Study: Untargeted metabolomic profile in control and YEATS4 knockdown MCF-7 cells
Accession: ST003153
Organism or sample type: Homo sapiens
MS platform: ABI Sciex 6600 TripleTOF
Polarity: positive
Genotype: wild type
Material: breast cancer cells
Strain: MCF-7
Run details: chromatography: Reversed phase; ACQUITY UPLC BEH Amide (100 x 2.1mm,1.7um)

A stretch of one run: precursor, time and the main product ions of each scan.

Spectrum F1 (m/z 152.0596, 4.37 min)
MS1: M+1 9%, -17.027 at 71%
>50% | 56.0513, 63.0086
4-15% | 61.0100, 74.0267, 89.0235
<4% | 46.9760, 76.0291, 84.0469, 135.0314

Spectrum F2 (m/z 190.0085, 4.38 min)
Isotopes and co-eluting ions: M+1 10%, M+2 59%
>50% | 63.0086, 86.1028
15-50% | 44.0514, 45.9739, 56.0492, 56.9662, 69.0703, 70.0667, 71.9532, 73.0841, 74.0279, 78.1005, 81.9956, 87.9500, 95.9709, 100.9546, 102.0533, 103.9245, 108.0697, 130.1060, 145.0703, 161.0754

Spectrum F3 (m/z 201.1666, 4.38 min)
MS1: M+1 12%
>50% | 98.9776, 100.0768
15-50% | 83.0527, 142.0863
4-15% | 54.9874, 56.9662, 59.9336, 60.0784, 72.0462, 92.0603, 100.9617, 111.0070, 119.0746, 120.0812, 128.9720, 154.0425, 155.0541
<4% | 55.9903, 68.0544, 69.0353, 70.0161, 74.9509

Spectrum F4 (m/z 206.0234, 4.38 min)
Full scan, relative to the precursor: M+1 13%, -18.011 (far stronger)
>50% | 82.9989
15-50% | 111.0040, 119.0716, 124.0248
4-15% | 74.9315, 98.9804, 100.0754, 101.0111, 116.0606, 117.0574, 118.0723, 130.0611, 132.0884, 133.0918, 144.0784, 145.0906, 146.0656, 147.0694, 160.0976, 189.0723
<4% | 59.0620, 66.9287

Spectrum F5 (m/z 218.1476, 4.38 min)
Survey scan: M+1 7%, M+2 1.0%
>50% | 85.0303
<4% | 57.0341, 60.0827

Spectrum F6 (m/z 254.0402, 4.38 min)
>50% | 85.0316

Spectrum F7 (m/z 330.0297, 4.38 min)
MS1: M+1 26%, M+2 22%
>50% | 98.9832, 188.0090, 198.9769, 330.0280
15-50% | 56.9651, 86.1015, 102.9597, 118.9504, 142.0042, 185.0015, 216.9700, 237.0232, 253.9940, 270.0182, 312.0184
4-15% | 47.9695, 70.0690, 97.0797, 99.9334, 133.0350, 138.9594, 140.0067

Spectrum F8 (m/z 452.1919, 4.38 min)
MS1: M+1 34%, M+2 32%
>50% | 303.1333, 321.1023
15-50% | 228.0654, 348.0788
4-15% | 98.9538, 170.0858, 177.1182, 192.2392, 198.9769, 234.1005, 244.0084, 253.0296, 276.0816, 278.9589, 284.0236, 288.0166, 295.9749, 298.9757, 304.0589, 322.0247, 327.9429, 330.0280

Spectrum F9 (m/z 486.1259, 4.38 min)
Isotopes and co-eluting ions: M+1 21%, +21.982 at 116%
>50% | 337.0761
15-50% | 182.0923, 188.0148, 256.9703, 298.1986, 312.9376, 320.0455, 321.1023, 328.0575, 355.0882, 417.0818
4-15% | 155.0873, 185.0914, 194.8532, 204.0420, 205.9758, 211.1491, 244.0413, 276.1143, 281.0755, 300.0532, 300.7767

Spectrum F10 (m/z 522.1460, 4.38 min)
>50% | 328.0447, 337.0684, 402.1131, 462.0330
15-50% | 120.1290, 120.9838, 141.0796, 167.9427, 230.2183, 264.9364, 299.1556, 312.9376, 316.7104, 321.1023, 338.9493, 341.1236, 346.0183, 347.0857, 349.0968, 356.9975, 373.0097, 377.0759

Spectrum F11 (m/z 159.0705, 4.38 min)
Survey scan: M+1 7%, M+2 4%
>50% | 98.9790
15-50% | 54.9895, 71.9532
4-15% | 56.9673, 115.0650, 117.0574, 130.0724, 132.0836, 142.0746
<4% | 41.0595, 42.0041, 44.9985, 124.0968

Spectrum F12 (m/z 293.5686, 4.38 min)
>50% | 56.9694, 86.1015, 98.9790, 120.8757, 132.0852, 178.0434, 275.1110
15-50% | 54.9749, 71.9520, 85.0108, 102.9668, 105.8691, 111.0188, 115.0589, 117.0559, 124.0467, 126.9878, 131.1549, 140.0416, 170.0602, 171.0586, 179.0349

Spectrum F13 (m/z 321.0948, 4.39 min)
>50% | 104.1094
15-50% | 61.0133, 143.9974, 172.0305, 182.0335, 190.0126, 199.0859, 228.0654, 243.0741, 256.0655, 273.0868
4-15% | 56.0513, 67.9594, 82.0058, 83.9838, 100.9419, 104.9543, 109.0302, 116.0378, 129.8993, 133.0107, 140.0083

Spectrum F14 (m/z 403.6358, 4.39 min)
>50% | 338.0857, 346.0078
15-50% | 104.0564, 150.0585, 172.0305, 201.7998, 214.9563, 217.0508, 231.7947, 242.9383, 248.7888, 270.0506, 270.9844, 272.1122, 273.0450, 303.9217, 321.3870, 328.0396, 344.1073, 347.0910, 353.6595, 360.0284

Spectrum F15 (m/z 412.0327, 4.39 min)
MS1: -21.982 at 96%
>50% | 286.0380, 347.0674
15-50% | 194.0321, 254.0433, 270.0159
4-15% | 49.0461, 107.1120, 133.0269, 138.0877, 150.0620, 172.9405, 184.9557, 185.7784, 198.1075, 214.9584, 240.0010, 257.9784, 263.0435, 268.0312, 313.0669, 330.0536, 346.0941

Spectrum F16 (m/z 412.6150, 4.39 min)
>50% | 347.0674
15-50% | 312.0755
4-15% | 83.8731, 92.1156, 98.9007, 118.0158, 147.9211, 150.0602, 182.1928, 188.0129, 189.9778, 198.9868, 204.0400, 214.9563, 248.0977, 254.0365, 268.0290, 270.0298, 286.0452, 331.0296, 346.0994, 353.0916

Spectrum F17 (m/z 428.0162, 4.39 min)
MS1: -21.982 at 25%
>50% | 270.0229, 346.0105
15-50% | 75.0325, 214.9666, 286.0475, 343.0003, 343.1356, 387.0611, 428.0131
4-15% | 45.9624, 88.0410, 119.0792, 125.0693, 133.0350, 145.8160, 148.8096, 195.1829, 238.0000, 256.9793, 262.1075, 276.1797, 279.1021

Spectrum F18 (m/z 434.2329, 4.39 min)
>50% | 303.1357, 346.0157
15-50% | 149.0205, 162.8137, 166.0938, 172.0360, 194.0282, 214.9625, 243.0522, 253.8887, 256.9793, 259.1422, 270.0506, 280.2020, 281.7993, 281.9479, 285.0216, 285.2043, 286.1212, 288.9762, 312.0680, 332.0404

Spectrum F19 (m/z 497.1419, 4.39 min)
>50% | 256.9749, 393.0285, 435.0460, 437.0327, 497.1405
15-50% | 70.9766, 98.0277, 111.1091, 220.9607, 278.9378, 303.1186, 304.0050, 313.2385, 320.7599, 338.9856, 340.0758, 347.0281, 348.0106, 375.0155, 414.9721, 434.1055, 456.0650

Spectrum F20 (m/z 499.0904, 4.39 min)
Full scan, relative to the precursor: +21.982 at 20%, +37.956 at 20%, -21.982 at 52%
>50% | 499.0946
15-50% | 341.0951, 368.0511, 412.9562, 417.0876
4-15% | 55.9830, 95.9159, 138.9279, 177.0584, 207.8416, 211.1001, 235.0131, 237.9111, 245.9617, 256.9839, 266.9946, 270.0251, 291.9870, 294.1668, 303.0819, 346.0105, 357.0453

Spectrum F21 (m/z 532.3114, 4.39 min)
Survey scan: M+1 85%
>50% | 143.0193, 401.1104, 472.1838
15-50% | 66.0566, 89.0102, 104.0549, 122.9799, 127.8953, 161.0343, 175.1244, 201.8418, 207.2565, 230.0712, 245.1139, 276.2567, 285.9810, 298.9928, 323.0166, 329.2396, 331.8996, 344.1282, 349.9612

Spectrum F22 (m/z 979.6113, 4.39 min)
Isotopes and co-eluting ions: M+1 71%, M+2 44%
>50% | 979.6044
4-15% | 532.3460, 938.0908
<4% | 156.0883, 171.1248, 273.1216, 275.0411, 288.1144, 311.9290, 320.9638, 361.2507, 377.8158, 391.9955, 401.0963, 410.0341, 413.0333, 437.4000, 455.3930, 460.8827, 470.1826, 472.1685, 532.1126

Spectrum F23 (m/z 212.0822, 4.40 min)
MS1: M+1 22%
>50% | 212.0792
15-50% | 166.0755, 167.0822
4-15% | 85.0134, 98.9789, 126.0440, 139.0487, 168.0847, 170.0381, 197.0545
<4% | 45.0343, 47.9110, 56.9651, 65.0394, 82.0655, 83.0001, 85.9398, 86.1001, 89.0632, 92.0494, 125.0347, 171.0475

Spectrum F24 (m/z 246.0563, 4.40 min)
>50% | 56.9630, 70.0290, 81.9993, 85.0367, 86.0962, 87.0599, 98.9761, 110.0229, 141.1062, 142.0309, 167.0859, 212.0812
15-50% | 53.9832, 67.0552, 67.9825, 69.0761, 85.9932, 95.9970, 103.0167, 112.9237, 113.1105, 118.0768

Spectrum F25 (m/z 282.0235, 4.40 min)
>50% | 98.9775, 150.0791
15-50% | 240.9903
4-15% | 152.0725, 188.0089
<4% | 61.0133, 101.0308, 185.0760

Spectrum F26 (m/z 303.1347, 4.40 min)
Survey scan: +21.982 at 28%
>50% | 86.0975, 98.9761, 104.0577, 110.0745, 197.0486, 243.0564
15-50% | 45.0259, 47.9110, 54.0431, 54.9009, 61.0144, 67.9825, 82.0019, 150.0825, 154.0790, 156.0180, 172.0341, 176.9423, 186.0293, 204.0419, 210.1067, 285.0760

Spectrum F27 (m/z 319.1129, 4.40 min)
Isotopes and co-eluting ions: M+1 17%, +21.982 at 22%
>50% | 188.0127
15-50% | 56.9651
4-15% | 81.9981, 86.1014, 93.9999, 98.9775, 102.9554, 103.9273, 104.0549, 112.0205, 114.0240, 118.9504, 119.9595, 140.0448, 142.0042, 144.0260, 170.0527, 206.0240, 256.9724, 259.0583, 319.1082
<4% | 114.9790

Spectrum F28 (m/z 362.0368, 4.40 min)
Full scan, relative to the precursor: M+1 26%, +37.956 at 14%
>50% | 214.9644, 256.9792, 260.9664
15-50% | 98.9803, 172.9477, 190.0047, 231.0804, 270.9865, 274.9873, 321.1122, 328.0547
4-15% | 147.0881, 147.8732, 153.9447, 168.9512, 170.0564, 181.9423, 188.0147, 196.9519, 198.9628, 199.1909, 204.0399

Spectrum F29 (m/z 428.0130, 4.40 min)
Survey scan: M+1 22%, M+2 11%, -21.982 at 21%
>50% | 270.0204, 346.0076, 428.0128
15-50% | 147.0506, 170.9041, 188.0108, 188.9968, 190.0028, 192.2371, 214.2254, 214.9603, 219.2051, 225.7809, 256.9679, 270.9148, 274.9780, 286.0497, 296.9572, 325.0681, 328.0420, 329.0533, 387.0580

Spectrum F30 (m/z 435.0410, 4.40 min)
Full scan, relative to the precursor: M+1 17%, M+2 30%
>50% | 435.0427
15-50% | 304.1371, 346.0155, 362.4427, 375.0779, 417.1361
4-15% | 72.0807, 90.0127, 127.9715, 146.8768, 169.1358, 182.1680, 197.1373, 209.9947, 218.1452, 243.0520, 244.0236, 252.1315, 257.0941, 257.9827, 270.0573, 285.9927
